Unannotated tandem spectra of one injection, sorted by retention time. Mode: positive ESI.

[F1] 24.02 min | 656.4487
90.9771/2,129.9879/2,226.9522/6,265.9630/3,654.4337/2,654.4574/3,656.4476/100

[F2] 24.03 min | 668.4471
90.9770/5,226.9518/11,665.9518/9,666.4597/6,668.4463/100

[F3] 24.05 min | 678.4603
226.9519/3,646.4330/3,646.9346/3,678.4603/100

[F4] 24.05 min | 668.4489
90.9767/6,226.9520/8,665.9573/7,666.4539/5,668.4470/100

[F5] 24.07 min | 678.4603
646.9318/2,676.4755/2,678.4600/100

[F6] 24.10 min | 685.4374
129.9878/6,226.9520/6,265.9630/8,304.9745/5,683.4360/5,685.4376/100

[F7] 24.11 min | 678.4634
226.9522/3,676.4740/7,678.4608/100

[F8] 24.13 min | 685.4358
129.9881/3,226.9508/5,265.9615/4,304.9739/4,683.4821/4,685.4359/100

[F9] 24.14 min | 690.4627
226.9510/10,265.9633/8,687.9659/11,688.4645/6,690.4593/100

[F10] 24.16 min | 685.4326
129.9876/4,226.9517/3,265.9615/4,304.9733/3,683.4807/4,685.4355/100

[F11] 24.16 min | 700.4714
90.9765/19,158.9636/4,226.9523/28,294.9399/3,362.9276/15,430.9135/6,698.4868/3,700.4726/100

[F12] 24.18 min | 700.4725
90.9765/14,158.9643/5,226.9514/29,294.9381/4,362.9269/14,430.9143/8,698.4836/4,700.4733/100

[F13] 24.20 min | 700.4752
90.9766/15,158.9644/5,226.9516/22,294.9395/6,362.9265/14,430.9137/6,698.4877/4,698.9500/2,700.4733/100

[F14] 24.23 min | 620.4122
90.9768/5,226.9512/10,265.9633/7,620.4109/100

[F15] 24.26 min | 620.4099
90.9761/4,226.9509/9,620.4100/100

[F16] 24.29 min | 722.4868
90.9764/5,129.9873/4,226.9520/7,304.9730/3,722.4856/100

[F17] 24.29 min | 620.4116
90.9761/5,226.9512/9,617.9449/5,620.4099/100

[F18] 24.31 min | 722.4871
129.9870/4,226.9508/5,722.4860/100

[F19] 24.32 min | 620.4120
90.9760/3,226.9522/7,281.9372/4,617.9432/4,618.4481/4,620.4108/100

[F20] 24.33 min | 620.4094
90.9765/4,129.9870/4,226.9514/7,265.9624/5,617.9430/5,620.4113/100

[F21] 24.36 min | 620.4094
226.9504/5,265.9625/5,617.9408/5,620.4103/100

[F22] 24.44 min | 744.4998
90.9765/13,129.9880/19,226.9512/17,265.9634/21,362.9250/5,401.9399/10,744.4993/100

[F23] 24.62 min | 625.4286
624.4497/4,624.9520/4,625.4296/100

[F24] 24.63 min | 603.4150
85.9976/8,90.9765/18,129.9877/17,197.9762/4,226.9514/28,265.9625/54,603.4143/100

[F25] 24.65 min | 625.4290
624.4501/2,624.9527/2,625.4285/100

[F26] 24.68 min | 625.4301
624.4494/2,624.9510/2,625.4285/100

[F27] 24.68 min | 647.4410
90.9762/5,129.9876/9,265.9629/12,304.9735/10,647.4417/100

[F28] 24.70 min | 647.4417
129.9881/3,265.9621/4,304.9744/4,647.4421/100

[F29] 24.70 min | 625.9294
624.4502/3,624.9537/4,625.4292/100,625.9312/76

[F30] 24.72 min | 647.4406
129.9881/2,265.9622/3,304.9738/2,647.4415/100

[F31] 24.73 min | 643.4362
90.9759/10,129.9876/25,226.9516/9,265.9627/46,304.9733/21,643.4357/100

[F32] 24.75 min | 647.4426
265.9622/2,304.9716/1,647.4409/100

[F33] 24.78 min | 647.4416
265.9628/3,304.9724/2,309.2791/1,647.4412/100

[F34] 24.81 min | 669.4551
668.4755/6,668.9760/4,669.4553/100

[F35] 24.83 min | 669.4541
668.4760/3,668.9744/2,669.4541/100

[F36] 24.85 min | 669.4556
668.4791/2,668.9759/3,669.4545/100

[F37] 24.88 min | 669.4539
668.4767/5,668.9785/3,669.4550/100

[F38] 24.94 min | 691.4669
690.4882/5,690.9916/4,691.4672/100,691.5477/3

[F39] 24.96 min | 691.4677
690.4904/2,690.9907/3,691.4674/100,691.5493/2

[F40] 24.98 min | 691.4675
307.2628/2,309.2794/2,691.4681/100

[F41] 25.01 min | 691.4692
309.2792/3,691.4683/100

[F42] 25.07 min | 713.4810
90.9766/4,129.9872/11,226.9516/5,265.9623/19,304.9725/9,713.4798/100

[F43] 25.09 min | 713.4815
90.9763/2,129.9875/8,226.9521/3,265.9636/12,304.9741/5,309.2781/3,713.4814/100

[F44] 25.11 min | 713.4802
129.9875/4,226.9515/2,265.9624/8,304.9733/3,307.2644/2,309.2785/2,401.9372/1,713.4806/100

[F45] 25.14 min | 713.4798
85.9980/2,90.9771/1,129.9872/4,226.9518/2,265.9624/7,304.9735/4,307.2622/1,309.2800/2,713.4802/100

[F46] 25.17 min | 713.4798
85.9976/3,129.9873/6,226.9509/3,265.9625/10,304.9735/5,307.2636/2,309.2789/2,713.4800/100

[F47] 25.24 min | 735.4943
734.5141/4,735.4935/100

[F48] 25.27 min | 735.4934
226.9514/3,309.2787/3,735.4937/100

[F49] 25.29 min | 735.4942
307.2658/2,309.2791/3,735.4932/100

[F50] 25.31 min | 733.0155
307.2618/82,309.2801/100,731.4894/54

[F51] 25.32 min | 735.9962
226.9520/2,735.9966/100

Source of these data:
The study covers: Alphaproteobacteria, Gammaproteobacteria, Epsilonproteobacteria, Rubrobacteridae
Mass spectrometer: maXis
Method: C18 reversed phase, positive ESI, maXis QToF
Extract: acetone extract of biomass
Material: bacterial cells
Dataset: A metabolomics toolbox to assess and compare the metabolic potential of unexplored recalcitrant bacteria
